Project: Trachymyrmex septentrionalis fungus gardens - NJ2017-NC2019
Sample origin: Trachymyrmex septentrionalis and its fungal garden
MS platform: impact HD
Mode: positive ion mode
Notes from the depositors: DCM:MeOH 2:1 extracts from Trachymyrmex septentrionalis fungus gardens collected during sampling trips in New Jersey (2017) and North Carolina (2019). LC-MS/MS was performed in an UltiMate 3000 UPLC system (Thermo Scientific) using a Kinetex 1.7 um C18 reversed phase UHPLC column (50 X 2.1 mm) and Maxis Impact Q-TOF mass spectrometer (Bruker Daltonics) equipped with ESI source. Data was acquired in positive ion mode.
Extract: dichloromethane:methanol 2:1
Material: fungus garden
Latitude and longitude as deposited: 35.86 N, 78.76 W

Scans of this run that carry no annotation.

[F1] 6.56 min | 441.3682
mz[441.3676]=9999
mz[287.2255]=1211
mz[233.1748]=756
mz[135.0929]=620
mz[149.0734]=473
mz[191.1607]=420
mz[235.1533]=396
mz[189.1454]=387
mz[423.3575]=374
mz[109.0743]=371
mz[177.1443]=344
mz[95.0564]=339
mz[215.1619]=311
mz[149.1104]=306
mz[107.0580]=290
mz[175.1278]=262
mz[123.0911]=261
mz[288.2285]=256
mz[121.0754]=247
mz[161.1123]=199
mz[133.0769]=198
mz[137.1089]=187
mz[205.1776]=185
mz[163.1270]=170
mz[119.0590]=163
mz[173.1123]=146
mz[261.2083]=142
mz[147.0938]=141

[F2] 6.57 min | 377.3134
mz[157.0793]=9999
mz[377.3130]=7621
mz[159.0951]=4697
mz[158.0847]=1203
mz[142.0557]=1185
mz[135.0928]=1119
mz[149.1093]=1031
mz[251.1649]=959
mz[107.0585]=890
mz[171.0962]=871
mz[252.1731]=803
mz[183.0997]=742
mz[253.1797]=646
mz[69.0366]=638
mz[83.0542]=630
mz[95.0567]=596
mz[155.0645]=592
mz[197.1146]=569
mz[160.0962]=562
mz[375.2895]=547
mz[123.0907]=520
mz[237.1500]=516
mz[211.1306]=512
mz[213.1481]=512
mz[173.1106]=478
mz[225.1479]=478
mz[195.0968]=474
mz[250.1545]=470

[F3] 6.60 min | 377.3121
mz[157.0798]=9999
mz[377.3113]=7865
mz[159.0948]=5961
mz[251.1646]=2319
mz[158.0825]=2135
mz[253.1823]=1843
mz[95.0567]=1528
mz[93.0414]=1374
mz[109.0742]=1290
mz[171.0948]=1267
mz[107.0571]=1190
mz[155.0619]=1136
mz[237.1524]=1075
mz[149.1102]=1037
mz[225.1487]=1029
mz[142.0539]=960
mz[293.2158]=952
mz[123.0911]=945
mz[213.1474]=906
mz[183.0977]=829
mz[211.1334]=768
mz[252.1708]=714
mz[375.2697]=707
mz[143.0647]=630
mz[145.0795]=599
mz[163.1258]=568
mz[69.0363]=553
mz[197.1160]=530

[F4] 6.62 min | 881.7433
mz[441.3684]=9999
mz[442.3716]=3071
mz[119.0598]=975
mz[767.2907]=712
mz[689.2460]=513
mz[807.3209]=495
mz[443.3728]=439
mz[473.3571]=422
mz[649.2133]=381
mz[768.2948]=294
mz[451.3149]=231

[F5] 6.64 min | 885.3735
mz[441.3675]=9999
mz[442.3715]=4729
mz[885.3724]=3210
mz[119.0595]=2003
mz[767.2923]=1750
mz[807.3260]=1261
mz[689.2440]=1077
mz[575.2634]=1006
mz[768.2955]=967
mz[649.2136]=906
mz[443.3752]=876
mz[808.3300]=666
mz[690.2466]=428
mz[377.0471]=342
mz[729.2783]=339
mz[495.1303]=314
mz[576.2684]=297
mz[571.1633]=288
mz[515.2428]=276
mz[650.2123]=272
mz[455.0971]=224
mz[91.0252]=216

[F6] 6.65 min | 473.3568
mz[473.3570]=9999
mz[471.3392]=1189
mz[138.0306]=693
mz[109.0739]=637
mz[471.3805]=415
mz[121.0759]=410
mz[421.3035]=380
mz[191.0902]=350
mz[95.0575]=323
mz[207.0092]=311
mz[470.3429]=308
mz[97.0723]=299
mz[470.4679]=293
mz[159.0975]=278
mz[81.0397]=269
mz[164.9943]=242
mz[179.0859]=242
mz[133.0747]=239
mz[171.0960]=233
mz[299.2660]=233
mz[359.2764]=230
mz[163.1266]=227
mz[131.0586]=221
mz[161.0736]=221
mz[173.1110]=221
mz[153.0358]=218
mz[161.1081]=215
mz[175.1308]=212

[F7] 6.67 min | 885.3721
mz[885.3737]=9999
mz[119.0597]=7504
mz[767.2916]=6493
mz[575.2641]=5805
mz[807.3269]=3930
mz[689.2462]=3139
mz[768.2922]=2793
mz[649.2133]=2732
mz[808.3265]=2722
mz[576.2669]=1830
mz[441.3680]=1764
mz[650.2147]=1627
mz[690.2449]=1606
mz[515.2401]=1310
mz[377.0494]=1252
mz[442.3694]=909
mz[571.1657]=872
mz[516.2452]=865
mz[91.0224]=817
mz[455.0997]=799
mz[495.1328]=799
mz[769.3040]=751
mz[729.2714]=732
mz[120.0634]=711
mz[883.5803]=647
mz[809.3248]=539
mz[547.2724]=509
mz[437.1867]=490

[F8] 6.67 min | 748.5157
mz[573.4867]=9999
mz[574.4874]=3449
mz[184.0524]=2309
mz[467.3684]=1738
mz[313.2639]=1344
mz[589.4832]=1273
mz[575.4910]=1163
mz[745.5151]=1160
mz[109.0741]=1100
mz[352.1465]=938
mz[317.2359]=920
mz[239.2227]=889
mz[278.1051]=861
mz[277.2044]=832
mz[746.5107]=793
mz[180.1211]=768
mz[261.2086]=762
mz[590.4830]=688
mz[81.0399]=680
mz[149.1111]=673
mz[507.4035]=641
mz[119.0601]=606
mz[93.0411]=603
mz[748.5206]=603
mz[107.0585]=592
mz[304.2580]=550
mz[746.6758]=543
mz[745.4379]=529

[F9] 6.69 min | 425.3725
mz[109.0738]=9999
mz[135.0925]=8515
mz[121.0755]=7450
mz[189.1451]=7387
mz[119.0593]=6874
mz[161.1108]=6425
mz[133.0766]=6127
mz[95.0564]=6103
mz[107.0585]=5854
mz[203.1613]=5722
mz[149.1094]=5654
mz[147.0936]=5649
mz[123.0905]=5224
mz[271.2284]=5190
mz[205.1780]=4770
mz[163.1259]=4670
mz[175.1267]=4460
mz[137.1083]=4311
mz[177.1439]=4091
mz[191.1614]=3803
mz[425.3735]=3650
mz[201.1460]=3557
mz[217.1783]=3535
mz[407.3624]=3374
mz[215.1628]=3361
mz[245.2118]=3191
mz[173.1131]=2883
mz[187.1291]=2800

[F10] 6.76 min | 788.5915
mz[184.0540]=9999
mz[138.0687]=2012
mz[290.2347]=1308
mz[300.2771]=1217
mz[393.2910]=1208
mz[275.2249]=1178
mz[608.5229]=934
mz[282.2662]=870
mz[274.2411]=856
mz[574.5172]=831
mz[257.2119]=787
mz[394.2966]=768
mz[606.5457]=737
mz[274.2175]=649
mz[308.2500]=640
mz[573.4896]=626
mz[575.5168]=610
mz[785.5848]=610
mz[292.2515]=599
mz[273.2097]=593
mz[413.2584]=590
mz[145.0771]=574
mz[126.0649]=568
mz[245.2143]=563
mz[607.5591]=554
mz[788.5809]=546
mz[395.2978]=535
mz[156.0789]=524

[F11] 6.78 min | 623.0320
mz[623.0315]=9999
mz[540.0046]=9086
mz[477.9854]=3213
mz[558.0145]=2972
mz[475.9892]=1961
mz[393.9637]=1708
mz[455.9828]=1499
mz[413.9697]=1144
mz[415.9662]=1128
mz[331.9436]=1014
mz[541.0056]=779
mz[351.9499]=662
mz[289.9325]=545
mz[457.9794]=451
mz[353.9464]=418
mz[395.9601]=411
mz[311.9379]=400
mz[291.9273]=376
mz[478.9818]=373

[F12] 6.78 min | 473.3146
mz[361.1847]=9999
mz[305.1194]=5610
mz[249.0535]=2573
mz[362.1882]=2573
mz[417.2485]=1686
mz[306.1229]=1305
mz[471.3346]=543
mz[418.2542]=457
mz[363.1923]=448
mz[250.0583]=329
mz[473.3119]=319
mz[106.0233]=286
mz[471.3792]=241

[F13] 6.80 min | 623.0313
mz[623.0321]=9999
mz[540.0042]=8050
mz[477.9859]=3385
mz[558.0143]=2591
mz[393.9648]=1929
mz[475.9892]=1752
mz[455.9835]=1682
mz[415.9669]=1183
mz[413.9717]=1174
mz[331.9460]=993
mz[541.0064]=927
mz[351.9521]=626
mz[289.9322]=577
mz[457.9802]=456
mz[290.9155]=388
mz[291.9280]=387

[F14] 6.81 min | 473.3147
mz[361.1841]=9999
mz[305.1192]=6196
mz[362.1886]=2593
mz[249.0537]=2588
mz[106.0225]=1611
mz[417.2498]=1437
mz[306.1210]=1196
mz[250.0557]=477
mz[418.2528]=462
mz[471.3390]=460
mz[363.1897]=386
mz[470.3966]=318
mz[97.0715]=283
mz[454.3864]=249

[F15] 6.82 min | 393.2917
mz[145.0785]=9999
mz[159.0948]=8193
mz[147.0937]=5937
mz[133.0770]=3667
mz[173.1119]=3667
mz[95.0567]=3208
mz[161.1116]=2910
mz[157.0798]=2702
mz[109.0741]=2617
mz[105.0412]=2602
mz[131.0612]=2401
mz[199.1304]=2295
mz[81.0388]=2071
mz[213.1473]=1837
mz[149.0013]=1809
mz[149.1093]=1745
mz[107.0575]=1717
mz[123.0910]=1529
mz[119.0598]=1426
mz[171.0968]=1395
mz[175.1280]=1376
mz[143.0623]=1319
mz[135.0935]=1317
mz[391.2956]=1279
mz[185.1147]=1128
mz[187.1287]=1106
mz[117.0441]=1097
mz[93.0414]=1056

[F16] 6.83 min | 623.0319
mz[623.0314]=9999
mz[540.0043]=8981
mz[477.9854]=3336
mz[558.0146]=3080
mz[393.9635]=2061
mz[475.9907]=1982
mz[455.9843]=1632
mz[413.9713]=1329
mz[415.9676]=1211
mz[331.9453]=1175
mz[351.9509]=901
mz[541.0074]=840
mz[457.9813]=633
mz[289.9318]=573
mz[353.9475]=435
mz[373.9585]=409
mz[287.9359]=371

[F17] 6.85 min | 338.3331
mz[284.2828]=9999
mz[135.0930]=7992
mz[97.0733]=7050
mz[121.0753]=6713
mz[83.0547]=6191
mz[107.0579]=5297
mz[338.3320]=5244
mz[95.0566]=5058
mz[149.1105]=4548
mz[100.0475]=4004
mz[93.0405]=3806
mz[109.0748]=3591
mz[303.2939]=3584
mz[111.0545]=3474
mz[114.0649]=3401
mz[128.0826]=3254
mz[69.0368]=3213
mz[125.0716]=2688
mz[139.0892]=2563
mz[123.0907]=2374
mz[97.0359]=2107
mz[321.3045]=2054
mz[163.1264]=1970
mz[81.0391]=1960
mz[177.1436]=1897
mz[153.1062]=1824
mz[71.0535]=1761
mz[296.3178]=1725

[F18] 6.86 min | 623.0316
mz[623.0318]=9999
mz[540.0045]=9380
mz[477.9866]=3603
mz[558.0146]=2851
mz[475.9902]=2156
mz[455.9841]=1925
mz[393.9638]=1895
mz[415.9677]=1336
mz[331.9445]=1278
mz[413.9716]=931
mz[541.0082]=823
mz[351.9526]=736
mz[289.9330]=604
mz[457.9780]=526
mz[353.9470]=437
mz[478.9796]=432
mz[125.9661]=411
mz[291.9272]=401
mz[274.9211]=392
mz[333.9406]=392

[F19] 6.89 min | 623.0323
mz[623.0318]=9999
mz[540.0042]=8816
mz[477.9854]=3074
mz[558.0153]=2979
mz[393.9645]=2129
mz[475.9898]=1917
mz[455.9828]=1496
mz[413.9708]=1252
mz[415.9666]=1128
mz[541.0067]=1006
mz[331.9442]=926
mz[289.9315]=676
mz[351.9516]=651
mz[457.9795]=570
mz[290.9165]=470
mz[373.9571]=414
mz[269.9232]=397
mz[353.9473]=394
mz[395.9594]=366

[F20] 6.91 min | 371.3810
mz[97.0725]=9999
mz[83.0549]=7265
mz[111.0899]=4602
mz[69.0375]=3044
mz[85.0703]=1612
mz[84.0602]=840
mz[95.0559]=814
mz[123.0910]=783
mz[71.0528]=737
mz[98.0765]=702
mz[369.3083]=606
mz[125.1067]=541
mz[285.0021]=468
mz[109.0727]=411
mz[112.0914]=395
mz[67.0225]=372
mz[266.9871]=334
mz[139.1214]=296
mz[70.0384]=257
mz[369.4212]=249

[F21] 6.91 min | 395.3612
mz[145.0786]=9999
mz[159.0957]=7738
mz[395.3603]=5888
mz[147.0946]=5043
mz[133.0774]=4528
mz[173.1125]=3859
mz[95.0565]=3654
mz[157.0789]=3349
mz[109.0745]=3091
mz[131.0609]=2478
mz[81.0384]=2411
mz[135.0928]=2273
mz[199.1306]=2207
mz[119.0601]=2136
mz[105.0420]=2048
mz[143.0613]=1875
mz[213.1484]=1766
mz[107.0583]=1731
mz[185.1144]=1664
mz[149.1097]=1421
mz[161.1107]=1402
mz[117.0433]=1395
mz[123.0901]=1339
mz[121.0752]=1247
mz[137.1090]=1241
mz[255.1979]=1223
mz[97.0723]=1096
mz[227.1640]=1043

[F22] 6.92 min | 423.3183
mz[423.3162]=9999
mz[269.2155]=1163
mz[161.1132]=1106
mz[121.0743]=1080
mz[133.0766]=976
mz[109.0745]=936
mz[97.0709]=925
mz[421.3386]=873
mz[83.0553]=775
mz[159.0947]=770
mz[175.1300]=677
mz[81.0364]=672
mz[147.0949]=615
mz[135.0928]=604
mz[149.1105]=584
mz[187.1302]=568
mz[114.1007]=558
mz[177.1491]=537
mz[131.0243]=522
mz[380.3275]=522
mz[137.1108]=501
mz[421.2356]=496
mz[217.1405]=460
mz[183.0955]=429
mz[381.3159]=429
mz[93.0412]=403
mz[420.3263]=403
mz[201.1109]=398

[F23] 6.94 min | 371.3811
mz[97.0722]=9999
mz[83.0548]=6264
mz[111.0901]=4187
mz[69.0365]=3432
mz[71.0535]=1616
mz[85.0705]=1562
mz[95.0574]=803
mz[125.1059]=753
mz[98.0752]=698
mz[84.0581]=603
mz[284.9992]=594
mz[369.3129]=388
mz[109.0719]=306
mz[123.0916]=253
mz[299.0522]=244
mz[91.0306]=238
mz[189.1105]=224
mz[139.0870]=215
mz[369.4268]=215
mz[76.9729]=206

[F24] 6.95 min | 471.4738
mz[97.0722]=9999
mz[95.0566]=7436
mz[109.0739]=6586
mz[111.0901]=6039
mz[83.0547]=5278
mz[469.3592]=4118
mz[81.0390]=3952
mz[123.0913]=3310
mz[469.3146]=2347
mz[125.1062]=2082
mz[137.1081]=1853
mz[417.4359]=1442
mz[69.0384]=1177
mz[110.0782]=1094
mz[207.0112]=994
mz[71.0523]=900
mz[468.3497]=900
mz[151.1254]=818
mz[179.1583]=818
mz[82.0425]=747
mz[84.0579]=735
mz[85.0706]=723
mz[124.0947]=653
mz[139.1238]=653
mz[469.4629]=629
mz[429.3102]=623
mz[203.1607]=588
mz[468.4527]=588

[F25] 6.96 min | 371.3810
mz[97.0729]=9999
mz[83.0550]=9721
mz[111.0903]=5497
mz[69.0368]=5024
mz[85.0712]=2287
mz[95.0556]=1783
mz[125.1049]=1752
mz[369.3086]=1479
mz[266.9850]=1104
mz[109.0732]=1064
mz[284.9969]=856
mz[98.0760]=728
mz[72.0566]=688
mz[173.1200]=552
mz[70.0397]=528

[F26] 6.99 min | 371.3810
mz[97.0726]=9999
mz[83.0552]=5566
mz[111.0901]=3903
mz[69.0367]=3359
mz[85.0702]=1473
mz[95.0561]=1429
mz[71.0536]=1308
mz[98.0758]=1209
mz[125.1088]=652
mz[81.0395]=637
mz[369.4206]=592
mz[369.3048]=568
mz[284.9962]=340
mz[139.1229]=276
mz[112.0929]=264

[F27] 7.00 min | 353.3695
mz[284.2832]=9999
mz[285.2869]=1992
mz[102.0634]=813
mz[88.0450]=639
mz[158.1331]=501
mz[144.1174]=335
mz[74.0280]=322
mz[83.0554]=304
mz[97.0737]=291
mz[351.1735]=283
mz[95.0559]=267
mz[256.2474]=244
mz[200.1802]=229
mz[107.0618]=226
mz[130.0983]=223
mz[111.0919]=216
mz[286.2854]=205
mz[69.0369]=200

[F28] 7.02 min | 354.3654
mz[354.3652]=9999
mz[284.2832]=4113
mz[285.2862]=756
mz[158.1332]=196
mz[102.0634]=182
mz[88.0456]=157
mz[286.2900]=121
mz[97.0719]=92

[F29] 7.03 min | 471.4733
mz[469.3625]=9999
mz[469.3102]=1027
mz[95.0571]=987
mz[109.0751]=756
mz[97.0729]=725
mz[81.0390]=474
mz[111.0899]=472
mz[123.0922]=389
mz[189.0360]=383
mz[137.1069]=371
mz[429.3087]=324
mz[431.3221]=324
mz[468.4607]=289
mz[469.1962]=284
mz[401.2971]=282
mz[83.0556]=257
mz[133.0772]=257
mz[175.1310]=242
mz[209.0598]=242
mz[151.1274]=239
mz[455.3436]=237
mz[469.4498]=222
mz[121.0741]=208
mz[167.0499]=206
mz[428.4111]=206
mz[230.2299]=204
mz[179.0861]=201
mz[415.4214]=201

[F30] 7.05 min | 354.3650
mz[354.3647]=9999
mz[284.2832]=3842
mz[285.2878]=748
mz[88.0444]=224
mz[102.0646]=180
mz[158.1318]=171
mz[74.0280]=136
mz[95.0542]=109
mz[294.1266]=109
mz[100.0459]=92
mz[285.2496]=89
mz[116.0800]=86
mz[144.1127]=84
